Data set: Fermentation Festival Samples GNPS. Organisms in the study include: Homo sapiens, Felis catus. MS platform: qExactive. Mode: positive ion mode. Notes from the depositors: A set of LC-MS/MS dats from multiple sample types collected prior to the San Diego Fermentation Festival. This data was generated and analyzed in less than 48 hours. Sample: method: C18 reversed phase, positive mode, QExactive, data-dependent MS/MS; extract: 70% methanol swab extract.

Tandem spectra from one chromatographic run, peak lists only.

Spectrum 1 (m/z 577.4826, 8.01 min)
Mass, rel_int [%]
109.1015, 100
121.1013, 65
135.1168, 48
123.1170, 47
107.0857, 39
133.1012, 36
149.1324, 36
279.2315, 36
277.2160, 33
147.1167, 31
161.1325, 29
119.0857, 27
173.1323, 24
163.1119, 23
243.2108, 23
181.1221, 21
163.1479, 21
151.1118, 21

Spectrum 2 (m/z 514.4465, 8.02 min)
Mass, rel_int [%]
101.0601, 100
159.1168, 77
195.1381, 75
151.1118, 51
149.1323, 44
177.1274, 43
135.1170, 32
107.0857, 25
113.0601, 23
133.1015, 23
121.1011, 19
233.2263, 18
121.0650, 12
119.0859, 11
109.0649, 10
109.1014, 10
105.0702, 9
261.2210, 8

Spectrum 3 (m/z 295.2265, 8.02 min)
Mass, rel_int [%]
277.2158, 100
151.1120, 50
165.1275, 45
125.0962, 44
133.1011, 43
295.2265, 40
109.1015, 37
149.0962, 35
121.1014, 33
147.1165, 31
107.0858, 29
113.0964, 28
111.0805, 26
161.1323, 25
135.1170, 24
139.1119, 24
195.1017, 24
167.1067, 24

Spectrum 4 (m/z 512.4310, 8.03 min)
Mass, rel_int [%]
193.1221, 100
175.1116, 87
133.1011, 66
101.0600, 52
113.0599, 48
211.1327, 47
147.1166, 27
129.0546, 26
151.1116, 22
157.1011, 18
105.0702, 18
165.1273, 18
119.0856, 9
125.0597, 7
107.0857, 4
131.0853, 4
149.0961, 4
447.3457, 3

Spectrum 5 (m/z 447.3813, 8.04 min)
Mass, rel_int [%]
393.3518, 100
411.3615, 77
429.3722, 36
159.1164, 29
157.1013, 20
175.1113, 18
199.1484, 10
161.1316, 9
111.1171, 9
145.1014, 8
147.1165, 8
253.1956, 8
171.1166, 7
189.1275, 7
229.1595, 7
135.1167, 7
369.3567, 7
109.1017, 6

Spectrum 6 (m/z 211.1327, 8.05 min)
Mass, rel_int [%]
133.1012, 100
113.0599, 91
175.1117, 66
101.0601, 56
193.1221, 36
147.1166, 31
105.0702, 29
157.1009, 24
119.0858, 21
151.1115, 18
165.1275, 14
125.0596, 11
129.0548, 10
211.1329, 10
107.0855, 8
142.0777, 7
131.0856, 7
109.0650, 7

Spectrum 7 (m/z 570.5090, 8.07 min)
Mass, rel_int [%]
262.2526, 100
280.2631, 79
298.2736, 36
552.4982, 26
534.4878, 19
263.2367, 14
119.0857, 12
245.2260, 11
121.1013, 11
250.2524, 10
133.1012, 10
107.0859, 9
109.1016, 8
272.2579, 8
135.1167, 8
147.1169, 6
105.0701, 6
123.1170, 6

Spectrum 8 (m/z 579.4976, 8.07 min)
Mass, rel_int [%]
245.2260, 100
263.2365, 85
111.1171, 77
109.1014, 64
121.1013, 47
161.1322, 46
149.1324, 42
135.1167, 42
123.1169, 41
147.1169, 41
133.1012, 41
175.1481, 37
163.1480, 36
189.1639, 32
107.0859, 31
179.1432, 31
151.1117, 30
165.1274, 29

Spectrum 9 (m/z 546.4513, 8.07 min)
Mass, rel_int [%]
109.1015, 100
123.1171, 61
279.2318, 24
137.1327, 16
121.1013, 14
135.1171, 13
173.1325, 12
165.0906, 11
133.1012, 11
107.0859, 11
149.1325, 10
161.1324, 9
147.1162, 6
169.0859, 5
119.0855, 5
195.1367, 4
187.1478, 4
137.0961, 4

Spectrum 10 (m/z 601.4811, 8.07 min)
Mass, rel_int [%]
601.4824, 100
321.2395, 80
317.1725, 14
319.1880, 12
395.3661, 11
159.1173, 5
413.3795, 5
133.1015, 4

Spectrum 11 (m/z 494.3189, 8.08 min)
Mass, rel_int [%]
365.1672, 100
309.1046, 89
253.0420, 41
421.2307, 5

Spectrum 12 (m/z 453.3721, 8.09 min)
Mass, rel_int [%]
137.1324, 100
393.3512, 53
123.1169, 38
109.1014, 37
203.1793, 35
243.2104, 33
215.1793, 28
213.1637, 23
201.1636, 21
255.2105, 19
241.1947, 18
175.1481, 18
149.1324, 17
187.1479, 16
173.1324, 15
269.2261, 14
121.1013, 13
135.1167, 13

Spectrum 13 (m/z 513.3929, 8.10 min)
Mass, rel_int [%]
203.1793, 100
191.1792, 46
189.1636, 44
393.3510, 11
133.1012, 10
201.1635, 9
119.0857, 7
121.1014, 7
231.2106, 7
163.1479, 6
109.1015, 6
217.1951, 6
147.1165, 6
175.1481, 6
135.1169, 6
161.1321, 5
107.0858, 5
263.2006, 5

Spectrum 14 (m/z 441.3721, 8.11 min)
Mass, rel_int [%]
441.3721, 100
109.1014, 95
121.1013, 79
123.1169, 62
135.1168, 61
107.0859, 49
133.1013, 45
245.2261, 43
149.1324, 41
137.1325, 36
271.2420, 35
303.2312, 34
161.1325, 32
119.0857, 31
111.0442, 29
175.1477, 29
147.1167, 26
257.2259, 26

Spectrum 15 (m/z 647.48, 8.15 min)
Mass, rel_int [%]
647.4847, 100
335.2208, 20
391.2455, 11
335.1826, 7
363.2142, 2
507.3667, 1
364.2219, 1
283.2761, 1
555.7347, 1
638.2585, 1
223.0922, 1
328.9369, 1
468.0758, 1
177.9395, 1

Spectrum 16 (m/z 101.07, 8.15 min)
Mass, rel_int [%]
101.0713, 100
101.0794, 31
101.1077, 5
101.0347, 2

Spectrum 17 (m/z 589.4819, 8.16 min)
Mass, rel_int [%]
589.4862, 100
109.1015, 100
135.1168, 91
121.1013, 89
497.4346, 89
571.4711, 87
123.1170, 60
149.1324, 59
107.0858, 51
119.0857, 49
133.1012, 49
311.2585, 46
137.1324, 41
515.4457, 40
163.1480, 39
147.1167, 38
261.2211, 37
161.1325, 37

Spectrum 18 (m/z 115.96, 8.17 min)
Mass, rel_int [%]
116.1435, 100
115.9645, 60
116.1073, 48
116.0708, 30
116.0625, 7

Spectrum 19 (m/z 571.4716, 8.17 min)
Mass, rel_int [%]
571.4722, 100
109.1014, 40
515.4454, 39
121.1012, 33
123.1169, 32
497.4349, 31
135.1168, 30
133.1012, 27
107.0858, 21
149.1324, 20
161.1322, 20
147.1167, 19
119.0856, 19
105.0701, 16
137.1326, 16
175.1478, 16
163.1479, 15
159.1165, 12

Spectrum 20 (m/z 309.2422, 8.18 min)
Mass, rel_int [%]
309.2416, 100
109.1013, 58
133.1012, 47
107.0856, 33
121.1014, 32
123.1169, 32
147.1166, 31
135.1168, 28
119.0855, 26
217.1949, 24
105.0700, 24
161.1321, 21
137.1325, 18
235.2056, 14
125.0960, 8
111.0807, 8
175.1478, 5
149.1325, 5

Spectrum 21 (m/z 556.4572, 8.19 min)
Mass, rel_int [%]
209.1170, 100
167.1066, 41
191.1064, 31
149.0960, 18
163.1115, 17
101.0599, 14
521.4191, 12
109.1015, 8
129.0547, 7
181.1225, 6
145.1010, 5
227.1277, 5
173.0958, 5
125.0600, 5
121.1013, 5
119.0860, 4

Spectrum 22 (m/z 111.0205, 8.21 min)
Mass, rel_int [%]
106.0149, 100
102.9569, 87

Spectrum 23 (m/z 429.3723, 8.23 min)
Mass, rel_int [%]
165.0910, 100
163.1116, 21
205.1223, 14
191.1065, 14
429.3722, 12
177.0909, 10
149.0961, 9
219.1378, 9
175.1117, 7
233.1535, 4
109.1014, 4
201.1274, 4

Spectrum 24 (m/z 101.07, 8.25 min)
Mass, rel_int [%]
101.0713, 100
101.0793, 31
101.1080, 9
101.0349, 4
101.1151, 2

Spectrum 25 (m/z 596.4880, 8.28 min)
Mass, rel_int [%]
195.1014, 100
183.1015, 52
167.1065, 51
153.0909, 27
151.1116, 24
277.1796, 19
165.0908, 18
149.0960, 16
169.0859, 14
259.1690, 14
151.0752, 13
133.1012, 13
125.0962, 13
177.0907, 13
213.1119, 12
139.0754, 10
109.1014, 7
241.1579, 7

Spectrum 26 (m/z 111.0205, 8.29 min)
Mass, rel_int [%]
102.9566, 100
106.0148, 35

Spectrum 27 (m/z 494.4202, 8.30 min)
Mass, rel_int [%]
133.1012, 100
175.1116, 64
147.1166, 42
105.0701, 39
163.0751, 39
297.2785, 36
193.1221, 36
157.1010, 32
119.0856, 22
101.0601, 17
365.1669, 14
105.0338, 12
309.1052, 11
311.2945, 10
149.0597, 8
131.0861, 6
119.0493, 6
142.0777, 6

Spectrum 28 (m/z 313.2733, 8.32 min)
Mass, rel_int [%]
313.2727, 100
109.1016, 29
257.2465, 17
123.1169, 8
103.0756, 6
202.0605, 5
171.0538, 4
137.1327, 4
203.7768, 4

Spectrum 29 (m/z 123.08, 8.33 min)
Mass, rel_int [%]
123.0799, 100
119.9116, 3

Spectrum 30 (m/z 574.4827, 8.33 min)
Mass, rel_int [%]
109.1015, 100
123.1169, 63
279.2316, 21
137.1324, 17
121.1013, 13
135.1167, 11
173.1323, 10
107.0859, 9
147.1167, 9
133.1011, 8
161.1323, 8
187.1481, 7
149.1324, 7
159.1168, 7
119.0857, 6
131.0854, 6
223.1687, 5
261.2209, 5

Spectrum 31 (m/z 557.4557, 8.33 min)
Mass, rel_int [%]
109.1014, 100
123.1170, 57
121.1011, 18
279.2319, 15
137.1326, 14
135.1171, 13
107.0859, 13
161.1320, 12
133.1013, 11
119.0857, 10
187.1476, 10
147.1164, 9
173.1321, 9
557.4619, 9
149.1325, 9
159.1167, 9
145.1010, 8
105.0701, 7

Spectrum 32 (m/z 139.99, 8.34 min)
Mass, rel_int [%]
116.9721, 100
122.0714, 13

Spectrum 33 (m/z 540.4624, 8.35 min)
Mass, rel_int [%]
193.1222, 100
175.1116, 88
133.1012, 66
101.0601, 51
113.0600, 50
211.1329, 47
147.1167, 30
129.0547, 23
151.1118, 21
157.1010, 20
165.1274, 17
105.0701, 15
119.0859, 10
138.0912, 9
156.1019, 7
125.0598, 6
107.0859, 5
522.4500, 5

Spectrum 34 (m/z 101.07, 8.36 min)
Mass, rel_int [%]
101.0714, 100
101.1077, 22
101.0349, 22
101.0793, 16

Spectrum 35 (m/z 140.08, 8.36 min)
Mass, rel_int [%]
116.9721, 100
140.0817, 35
122.0713, 22
123.0917, 4

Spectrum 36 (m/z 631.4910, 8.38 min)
Mass, rel_int [%]
631.4897, 100
319.2249, 17
375.2504, 13
347.2181, 8
313.2736, 7
301.2124, 6
209.1144, 5
319.1878, 4
308.2670, 3
307.2637, 1
109.1016, 1
335.2555, 1
319.1533, 1
349.2731, 1
375.7700, 1
468.4240, 1
335.0239, 1
135.1176, 1

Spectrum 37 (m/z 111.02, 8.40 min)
Mass, rel_int [%]
102.9565, 100

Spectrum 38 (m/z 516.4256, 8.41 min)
Mass, rel_int [%]
299.2218, 100
271.1901, 92
411.3460, 75
327.2527, 70
127.1119, 59
155.1427, 58
355.2844, 53
109.1014, 44
183.1739, 36
211.2059, 17
383.3156, 9
137.1322, 7
123.1164, 5
327.3130, 5
101.9344, 4

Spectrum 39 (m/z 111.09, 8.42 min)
Mass, rel_int [%]
111.0919, 100
102.9566, 2

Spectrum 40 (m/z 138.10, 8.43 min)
Mass, rel_int [%]
138.1022, 100
121.0760, 19
111.0921, 6
108.0556, 2
130.1345, 2

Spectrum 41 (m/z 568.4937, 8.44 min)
Mass, rel_int [%]
151.0753, 100
163.1115, 42
109.0652, 29
145.1013, 22
121.1010, 13
221.1531, 13
119.0858, 13
179.1429, 12
139.0754, 12
149.0596, 10
385.3102, 9
135.1169, 8
109.1014, 8
181.1221, 7
107.0857, 7
277.2159, 7
161.1326, 7
105.0703, 6

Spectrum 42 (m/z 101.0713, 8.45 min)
Mass, rel_int [%]
101.0714, 100
101.0349, 41
101.1077, 38
101.0793, 17

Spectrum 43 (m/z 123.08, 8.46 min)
Mass, rel_int [%]
123.0796, 100
110.7058, 4
110.6325, 4

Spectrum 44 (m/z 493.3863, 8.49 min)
Mass, rel_int [%]
493.3857, 100
381.2608, 97
269.1355, 19

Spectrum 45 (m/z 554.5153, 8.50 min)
Mass, rel_int [%]
536.5025, 100
193.1221, 69
282.2787, 68
175.1115, 61
133.1013, 46
264.2688, 41
113.0599, 39
211.1330, 38
101.0601, 36
121.1014, 30
135.1167, 24
272.2578, 23
518.4943, 20
147.1167, 19
109.1014, 16
107.0858, 16
105.0703, 16
255.2310, 14

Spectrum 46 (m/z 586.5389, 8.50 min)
Mass, rel_int [%]
307.2618, 100
284.2939, 63
266.2844, 55
568.5272, 43
109.1016, 40
245.2266, 28
123.1170, 25
342.3013, 22
133.1011, 10
263.2362, 10
550.5169, 9
254.2831, 8
309.2785, 8
532.5059, 8
161.1319, 8
121.1011, 8
310.2750, 7
149.0959, 7

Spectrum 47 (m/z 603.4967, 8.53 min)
Mass, rel_int [%]
603.4969, 100
319.1876, 51
321.2395, 24
325.2104, 9
323.1955, 8

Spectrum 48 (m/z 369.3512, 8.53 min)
Mass, rel_int [%]
369.3512, 100
147.1167, 95
161.1323, 85
135.1168, 60
109.1014, 58
175.1479, 36
149.1326, 29
123.1169, 27
215.1790, 23
133.1012, 21
243.2111, 21
189.1632, 21
121.1013, 20
107.0856, 17
111.1171, 17
259.2414, 17
119.0859, 17
201.1636, 15

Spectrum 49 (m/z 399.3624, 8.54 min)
Mass, rel_int [%]
109.0651, 100
399.3610, 79
381.3509, 33
177.1275, 23
109.1015, 18
163.1480, 14
123.0806, 14
159.1167, 12
135.1169, 12
149.1323, 11
241.1942, 11
191.1789, 10
123.1168, 9
121.1013, 9
303.3031, 9
133.1012, 9
145.1007, 8
255.2099, 8

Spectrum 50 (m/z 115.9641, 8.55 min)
Mass, rel_int [%]
116.1434, 100
116.1072, 32
116.0706, 18
116.1188, 7
115.9643, 6

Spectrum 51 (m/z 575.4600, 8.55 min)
Mass, rel_int [%]
575.4649, 100
319.2241, 73
291.1921, 25
255.2325, 2

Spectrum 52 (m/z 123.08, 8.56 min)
Mass, rel_int [%]
123.0795, 100
100.0939, 4

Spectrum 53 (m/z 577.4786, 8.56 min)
Mass, rel_int [%]
577.4807, 100
227.2002, 60
228.2037, 44
321.2396, 32
109.1017, 3

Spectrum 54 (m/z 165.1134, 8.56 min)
Mass, rel_int [%]
165.1133, 100
124.0870, 50
148.0868, 30
122.0714, 18
123.0917, 12
107.0606, 12
138.1023, 9
123.0666, 9
111.0920, 8
125.0946, 8
136.0870, 6
109.0764, 6
137.0953, 6
110.0715, 4
111.0794, 3
119.0856, 3
123.1173, 2
121.0758, 2

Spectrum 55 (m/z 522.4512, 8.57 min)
Mass, rel_int [%]
133.1011, 100
175.1116, 58
105.0701, 46
147.1168, 45
157.1012, 37
193.1221, 36
119.0858, 31
101.0599, 7
119.0493, 5
163.0753, 5
456.7993, 3
316.6783, 3
404.4405, 3
107.0856, 3

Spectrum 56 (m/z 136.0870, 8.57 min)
Mass, rel_int [%]
136.0868, 100
109.0764, 22
119.0602, 6
109.0108, 2
108.0561, 1

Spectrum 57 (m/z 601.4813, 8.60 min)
Mass, rel_int [%]
319.2237, 100
601.4771, 81
317.1725, 26
229.0015, 19
395.3676, 17
413.3758, 5
532.2404, 5
474.9236, 5
289.1763, 4
135.1174, 4

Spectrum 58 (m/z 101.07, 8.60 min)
Mass, rel_int [%]
101.0713, 100
101.0349, 56
101.1077, 51
101.0793, 18

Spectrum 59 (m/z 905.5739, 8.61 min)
Mass, rel_int [%]
627.2802, 100
567.2595, 67
626.2725, 47
905.5733, 9
595.2527, 9

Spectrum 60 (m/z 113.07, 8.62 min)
Mass, rel_int [%]
113.0713, 100
111.0917, 5

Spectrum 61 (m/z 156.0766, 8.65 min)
Mass, rel_int [%]
110.0715, 100
139.0739, 47
114.0665, 27
156.0778, 14
139.1227, 7

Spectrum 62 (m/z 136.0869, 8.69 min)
Mass, rel_int [%]
136.0868, 100
109.0762, 28
119.0605, 6
121.0883, 1

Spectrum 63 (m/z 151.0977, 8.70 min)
Mass, rel_int [%]
151.0977, 100
111.0794, 73
110.0715, 47
124.0870, 14
107.0858, 11
134.0712, 8
109.0764, 8
109.0648, 3
109.1015, 3
133.1011, 3
123.0800, 3

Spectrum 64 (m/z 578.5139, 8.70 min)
Mass, rel_int [%]
245.2263, 100
109.1017, 66
111.1172, 66
263.2375, 58
123.1167, 49
135.1169, 49
175.1483, 47
161.1324, 42
133.1012, 41
147.1160, 40
149.1326, 38
119.0858, 36
189.1635, 34
165.1273, 33
163.1480, 33
121.1015, 29
125.1325, 25
179.1426, 24

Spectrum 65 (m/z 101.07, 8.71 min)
Mass, rel_int [%]
101.0713, 100
101.0349, 53
101.1077, 43
101.0792, 19

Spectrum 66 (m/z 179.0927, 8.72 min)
Mass, rel_int [%]
137.0821, 100
179.0927, 23
138.1022, 5
162.1026, 5
136.0869, 4
110.0715, 4
120.0557, 3

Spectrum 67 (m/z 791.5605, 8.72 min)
Mass, rel_int [%]
791.5638, 100
511.3238, 39
521.3079, 27
327.2898, 4
337.2756, 1

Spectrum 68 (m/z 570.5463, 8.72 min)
Mass, rel_int [%]
552.5346, 100
284.2943, 78
266.2839, 71
286.2731, 19
534.5231, 18
109.1014, 9
254.2839, 9
123.1171, 5
111.1168, 4
268.2626, 3

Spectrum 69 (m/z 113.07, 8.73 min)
Mass, rel_int [%]
113.1075, 100
113.0905, 61
113.0712, 53
113.0601, 16
113.0838, 14

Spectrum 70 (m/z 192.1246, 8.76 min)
Mass, rel_int [%]
192.1241, 100
151.0979, 48
175.0977, 37
110.0716, 37
150.1026, 23
109.0762, 22
112.0873, 21
111.0796, 18
134.0710, 17
149.0821, 16
124.0871, 15
152.1057, 14
165.1134, 10
138.1025, 4
148.0875, 3
119.0499, 3
125.0826, 3
111.0917, 3

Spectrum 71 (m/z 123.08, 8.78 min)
Mass, rel_int [%]
123.0794, 100
123.0918, 60
123.0675, 16
123.1170, 11

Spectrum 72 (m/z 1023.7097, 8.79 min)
Mass, rel_int [%]
1023.7087, 100
727.4744, 51
771.5004, 24
955.6325, 5
477.2842, 3
743.4728, 2
309.2433, 2
437.2522, 2

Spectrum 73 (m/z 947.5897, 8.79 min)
Mass, rel_int [%]
669.2912, 100
609.2700, 61
668.2839, 50
595.2525, 17
567.2623, 5
535.2321, 4

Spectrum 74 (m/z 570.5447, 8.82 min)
Mass, rel_int [%]
552.5349, 100
284.2943, 92
266.2839, 82
534.5265, 19
286.2732, 18
254.2838, 10
109.1015, 9
123.1172, 3
